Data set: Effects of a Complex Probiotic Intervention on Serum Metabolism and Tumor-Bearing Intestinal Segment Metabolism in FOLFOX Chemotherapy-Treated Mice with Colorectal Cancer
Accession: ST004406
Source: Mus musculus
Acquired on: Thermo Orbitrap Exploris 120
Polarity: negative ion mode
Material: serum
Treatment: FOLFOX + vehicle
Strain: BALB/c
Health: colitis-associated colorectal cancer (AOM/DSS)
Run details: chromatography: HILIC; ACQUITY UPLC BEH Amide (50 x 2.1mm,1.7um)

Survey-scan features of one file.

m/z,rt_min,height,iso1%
305.071,2.18,8.5e4,-
281.175,2.18,8.0e4,-
177.040,2.18,7.7e4,-
271.050,2.18,7.5e4,-
819.592,2.18,7.2e4,-
284.990,2.18,6.7e4,-
157.123,2.18,6.3e4,-
437.289,2.18,5.9e4,-
299.258,2.18,5.8e4,-
147.066,2.20,7.8e5,-
185.042,2.20,7.5e5,-
407.279,2.20,3.6e5,33
188.017,2.20,1.6e5,-
283.190,2.20,1.3e5,-
233.154,2.20,1.3e5,-
143.032,2.20,1.0e5,-
840.573,2.20,8.8e4,-
211.946,2.20,8.6e4,-
154.947,2.20,8.4e4,-
199.169,2.20,8.2e4,-
262.024,2.20,7.7e4,-
89.003,2.20,7.6e4,-
171.102,2.20,6.4e4,-
133.050,2.20,6.0e4,-
497.309,2.20,5.7e4,-
220.178,2.20,5.5e4,-
135.894,2.20,5.4e4,-
287.057,2.21,9.2e5,-
255.159,2.21,3.2e5,-
570.340,2.21,2.5e5,32
286.061,2.21,2.0e5,-
864.572,2.21,1.1e5,-
165.837,2.21,9.3e4,-
245.894,2.21,8.1e4,-
253.143,2.21,6.5e4,-
85.029,2.21,5.5e4,-
165.040,2.21,4.2e4,-
257.175,2.22,3.3e5,-
302.054,2.22,2.6e5,-
594.339,2.22,2.3e5,-
246.991,2.22,1.6e5,-
169.833,2.22,8.1e4,-
480.076,2.22,4.7e4,-
810.526,2.22,4.5e4,-
144.066,2.22,3.3e4,-
243.898,2.23,1.7e5,-
187.027,2.23,7.6e4,-
157.011,2.23,6.9e4,-
118.992,2.23,6.3e4,-
216.880,2.23,5.9e4,-
232.997,2.23,5.6e4,-
153.992,2.23,5.5e4,-
277.023,2.23,4.8e4,-
142.975,2.23,4.6e4,-
143.107,2.23,3.9e4,-
143.034,2.23,3.8e4,-
225.795,2.23,3.2e4,-
872.693,2.23,3.0e4,-
192.997,2.23,2.6e4,-
173.081,2.23,2.6e4,-
117.055,2.24,2.0e5,-
568.360,2.24,1.3e5,-
235.038,2.24,1.0e5,-
188.971,2.24,6.3e4,-
243.967,2.24,5.2e4,-
830.590,2.24,4.8e4,-
850.558,2.24,3.7e4,-
144.045,2.24,3.6e4,-
104.043,2.26,1.9e6,-
73.029,2.26,1.2e6,-
540.329,2.26,1.7e5,32
747.563,2.26,1.1e5,-
509.238,2.26,1.1e5,-
802.558,2.26,6.2e4,-
207.050,2.26,3.8e4,-
198.907,2.26,3.8e4,-
92.928,2.26,3.0e4,-
328.039,2.27,1.0e6,9
242.077,2.27,7.2e5,17
395.099,2.27,2.8e5,-
487.130,2.27,2.7e5,-
344.013,2.27,2.5e5,-
153.030,2.27,2.4e5,-
301.020,2.27,2.2e5,-
231.067,2.27,2.1e5,-
202.987,2.27,1.9e5,-
127.001,2.27,1.9e5,-
183.040,2.27,1.7e5,-
218.121,2.27,1.7e5,-
350.064,2.27,1.6e5,-
509.112,2.27,1.4e5,-
445.126,2.27,1.1e5,-
316.994,2.27,9.9e4,-
355.075,2.27,9.0e4,-
158.118,2.27,8.9e4,-
269.058,2.27,8.9e4,-
303.017,2.27,7.7e4,-
523.253,2.27,6.7e4,-
244.058,2.27,6.5e4,-
401.971,2.27,6.0e4,-
171.946,2.27,5.9e4,-
187.009,2.27,5.9e4,-
189.112,2.27,5.8e4,-
371.049,2.27,5.5e4,-
287.068,2.27,5.1e4,-
584.386,2.27,4.7e4,-
347.035,2.27,4.6e4,-
385.997,2.27,4.5e4,-
318.991,2.27,4.4e4,-
171.040,2.27,4.3e4,-
604.288,2.27,3.8e4,-
216.123,2.27,3.3e4,-
115.076,2.27,3.2e4,-
269.978,2.27,2.9e4,-
267.090,2.27,2.3e4,-
109.040,2.28,2.7e5,-
188.092,2.28,1.1e5,-
129.019,2.28,9.8e4,-
525.086,2.28,8.2e4,-
265.043,2.28,8.1e4,-
394.102,2.28,6.1e4,-
325.064,2.28,5.8e4,-
302.098,2.28,5.2e4,-
167.836,2.28,4.7e4,-
335.078,2.28,4.3e4,-
257.938,2.28,3.4e4,-
225.051,2.28,3.2e4,-
187.071,2.28,3.0e4,-
213.149,2.28,2.8e4,-
383.093,2.28,2.5e4,-
186.863,2.28,2.4e4,-
133.106,2.28,2.3e4,-
247.062,2.29,1.1e5,-
865.576,2.29,6.4e4,-
599.318,2.29,5.8e4,-
170.833,2.29,5.1e4,-
130.014,2.29,3.1e4,-
209.948,2.30,5.6e5,15
190.858,2.30,1.1e5,-
192.856,2.30,8.2e4,-
393.263,2.30,5.2e4,-
168.836,2.30,3.5e4,-
213.185,2.30,3.1e4,-
220.995,2.30,2.5e4,-
685.098,2.30,2.3e4,-
217.052,2.32,5.7e5,7
167.013,2.32,2.1e5,-
357.213,2.32,1.6e5,-
283.256,2.32,8.5e4,-
307.154,2.32,4.6e4,-
120.020,2.32,3.1e4,-
213.882,2.32,2.9e4,-
789.611,2.32,2.8e4,-
119.035,2.33,3.5e5,-
216.055,2.33,1.5e5,-
220.064,2.33,6.5e4,-
293.092,2.33,3.8e4,-
246.096,2.33,3.2e4,-
843.657,2.34,1.0e5,-
274.104,2.34,5.8e4,-
216.981,2.34,4.3e4,-
212.111,2.34,2.5e4,-
230.996,2.36,1.6e6,9
277.073,2.36,3.1e5,13
276.077,2.36,7.5e4,-
410.200,2.36,6.2e4,-
252.978,2.36,6.1e4,-
353.929,2.36,5.2e4,-
268.952,2.36,4.4e4,-
175.035,2.36,3.0e4,-
307.083,2.36,2.9e4,-
308.088,2.36,2.6e4,-
227.103,2.37,6.7e4,-
269.175,2.37,2.9e4,-
189.113,2.37,2.3e4,-
261.124,2.38,8.0e4,-
412.215,2.38,7.7e4,-
521.238,2.38,6.0e4,-
116.972,2.38,2.7e4,-
98.024,2.40,5.3e5,-
144.002,2.40,3.7e4,-
188.082,2.41,8.4e4,-
220.082,2.41,5.5e4,-
186.077,2.41,4.8e4,-
283.077,2.42,1.4e6,10
215.032,2.42,3.9e5,7
256.058,2.42,3.5e5,8
386.200,2.42,2.6e5,25
349.057,2.42,4.7e4,-
346.024,2.42,2.3e4,-
242.051,2.43,3.8e5,-
690.289,2.43,3.1e5,41
531.277,2.43,1.2e5,-
986.557,2.43,7.4e4,-
222.098,2.43,7.1e4,-
175.097,2.43,6.7e4,-
258.074,2.43,6.2e4,-
227.139,2.43,3.8e4,-
367.104,2.43,3.7e4,-
643.287,2.45,2.8e5,-
285.093,2.45,1.9e5,-
666.289,2.45,1.6e5,-
261.087,2.45,9.5e4,-
236.078,2.45,6.1e4,-
253.030,2.45,5.8e4,-
273.090,2.45,4.8e4,-
255.018,2.45,4.4e4,-
412.182,2.45,3.4e4,-
299.073,2.45,3.2e4,-
391.059,2.45,2.8e4,-
141.016,2.46,1.7e6,-
384.184,2.46,6.0e5,21
130.051,2.46,5.0e5,-
253.092,2.46,1.9e5,-
193.071,2.46,1.0e5,-
327.071,2.46,3.5e4,-
599.319,2.47,4.4e5,-
537.233,2.47,2.5e5,30
202.108,2.47,9.2e4,-
336.071,2.47,7.6e4,-
251.015,2.47,2.5e4,-
261.007,2.49,1.4e5,-
244.896,2.49,4.3e4,-
240.046,2.49,2.7e4,-
595.287,2.50,5.3e5,-
382.168,2.50,2.9e4,-
647.320,2.51,7.7e4,-
643.287,2.53,1.8e6,35
360.184,2.53,1.4e5,-
544.267,2.53,4.4e4,-
352.970,2.53,3.6e4,-
308.000,2.53,2.8e4,-
237.097,2.53,2.8e4,-
185.154,2.53,2.4e4,-
98.024,2.54,1.7e6,4
103.035,2.54,1.6e6,-
358.168,2.54,1.2e6,19
395.099,2.54,1.1e6,13
109.040,2.54,6.4e5,7
701.290,2.54,5.0e5,-
314.064,2.54,3.5e5,11
139.026,2.54,3.5e5,-
165.005,2.54,3.5e5,-
704.264,2.54,3.5e5,-
102.038,2.54,3.0e5,-
106.041,2.54,2.9e5,7
394.103,2.54,2.7e5,-
717.263,2.54,2.7e5,-
140.010,2.54,2.6e5,-
96.020,2.54,2.0e5,-
381.083,2.54,1.9e5,-
367.038,2.54,1.8e5,-
184.012,2.54,1.8e5,-
132.867,2.54,1.7e5,-
212.023,2.54,1.7e5,-
720.238,2.54,1.6e5,-
204.030,2.54,1.6e5,-
194.905,2.54,1.6e5,-
145.014,2.54,1.3e5,-
134.865,2.54,1.3e5,-
245.092,2.54,1.3e5,-
389.020,2.54,1.2e5,-
125.900,2.54,1.2e5,-
95.025,2.54,1.1e5,-
462.110,2.54,1.1e5,-
115.003,2.54,1.1e5,-
160.040,2.54,1.0e5,-
324.032,2.54,9.9e4,-
404.994,2.54,9.9e4,-
253.144,2.54,9.7e4,-
97.004,2.54,9.6e4,-
300.951,2.54,9.6e4,-
437.073,2.54,8.4e4,-
200.042,2.54,7.4e4,-
480.077,2.54,6.7e4,-
229.064,2.54,6.6e4,-
112.015,2.54,6.4e4,-
274.104,2.54,6.4e4,-
341.109,2.54,5.4e4,-
283.967,2.54,5.2e4,-
158.938,2.54,5.1e4,-
122.975,2.54,5.1e4,-
446.115,2.54,5.0e4,-
102.031,2.54,4.9e4,-
157.036,2.54,4.8e4,-
99.021,2.54,4.5e4,-
105.989,2.54,4.0e4,-
172.830,2.54,3.8e4,-
368.944,2.54,3.8e4,-
127.897,2.54,3.8e4,-
264.021,2.54,3.6e4,-
114.936,2.54,3.5e4,-
206.045,2.54,3.5e4,-
263.037,2.54,3.5e4,-
226.986,2.54,3.4e4,-
299.185,2.54,3.4e4,-
199.133,2.54,3.4e4,-
437.289,2.54,3.3e4,-
260.088,2.54,3.2e4,-
81.045,2.54,3.2e4,-
111.008,2.54,3.0e4,-
236.991,2.54,2.9e4,-
182.003,2.54,2.9e4,-
352.212,2.54,2.8e4,-
362.049,2.54,2.8e4,-
277.103,2.54,2.5e4,-
236.952,2.54,2.5e4,-
143.071,2.54,2.5e4,-
205.993,2.54,2.2e4,-
267.993,2.55,2.5e5,-
75.008,2.55,1.5e5,-
489.971,2.55,7.1e4,-
220.031,2.55,4.2e4,-
473.997,2.55,4.2e4,-
158.020,2.55,4.2e4,-
255.250,2.55,4.0e4,-
219.006,2.55,3.7e4,-
135.971,2.55,3.3e4,-
341.004,2.55,2.9e4,-
157.994,2.55,2.6e4,-
195.905,2.55,2.5e4,-
173.026,2.56,2.2e5,-
172.029,2.56,6.1e4,-
254.014,2.57,5.6e5,-
243.159,2.57,7.8e4,-
159.010,2.57,3.8e4,-
265.074,2.57,2.4e4,-
341.083,2.58,1.6e6,11
571.287,2.58,5.8e5,-
236.004,2.58,1.4e5,-
203.045,2.58,1.3e5,-
303.094,2.58,1.0e5,-
279.046,2.58,5.5e4,-
165.068,2.58,4.9e4,-
425.123,2.58,4.8e4,-
225.149,2.58,4.6e4,-
204.063,2.58,4.6e4,-
339.067,2.58,3.2e4,-
327.093,2.58,2.9e4,-
119.034,2.60,7.6e5,11
246.074,2.60,2.9e5,10
322.060,2.60,2.1e5,14
152.994,2.60,1.7e5,-
262.047,2.60,7.8e4,-
146.045,2.60,7.7e4,-
309.057,2.60,7.6e4,-
404.062,2.60,6.6e4,-
325.034,2.60,5.0e4,-
255.046,2.60,3.2e4,-
330.166,2.61,6.9e5,-
228.083,2.61,6.2e5,-
249.048,2.61,4.9e5,-
278.087,2.61,3.8e5,9
327.191,2.61,2.2e5,-
432.249,2.61,2.1e5,-
356.153,2.61,1.2e5,-
351.131,2.61,1.1e5,-
216.087,2.61,8.8e4,-
143.991,2.61,7.4e4,-
265.022,2.61,7.2e4,-
204.012,2.61,6.6e4,-
338.087,2.61,3.9e4,-
140.035,2.61,3.6e4,-
156.066,2.61,2.7e4,-
119.034,2.62,1.8e6,5
283.077,2.62,1.7e6,8
385.160,2.62,1.1e6,22
158.082,2.62,7.7e5,-
307.083,2.62,3.8e5,12
293.207,2.62,3.5e5,-
256.058,2.62,3.4e5,8
214.108,2.62,2.8e5,-
159.040,2.62,2.6e5,-
340.124,2.62,2.3e5,-
366.202,2.62,2.1e5,-
87.020,2.62,2.0e5,-
427.171,2.62,1.7e5,-
369.177,2.62,1.5e5,-
262.092,2.62,1.3e5,-
244.082,2.62,1.3e5,-
364.280,2.62,1.2e5,-
260.077,2.62,1.2e5,-
175.097,2.62,1.2e5,-
299.097,2.62,1.2e5,-
317.147,2.62,1.1e5,-
296.226,2.62,9.3e4,-
285.129,2.62,9.2e4,-
269.087,2.62,8.5e4,-
215.064,2.62,7.5e4,-
85.029,2.62,6.9e4,-
382.134,2.62,6.5e4,-
408.131,2.62,6.0e4,-
225.108,2.62,6.0e4,-
351.073,2.62,6.0e4,-
220.082,2.62,5.7e4,-
242.175,2.62,5.3e4,-
113.035,2.62,4.9e4,-
412.182,2.62,4.6e4,-
252.061,2.62,4.6e4,-
225.064,2.62,4.5e4,-
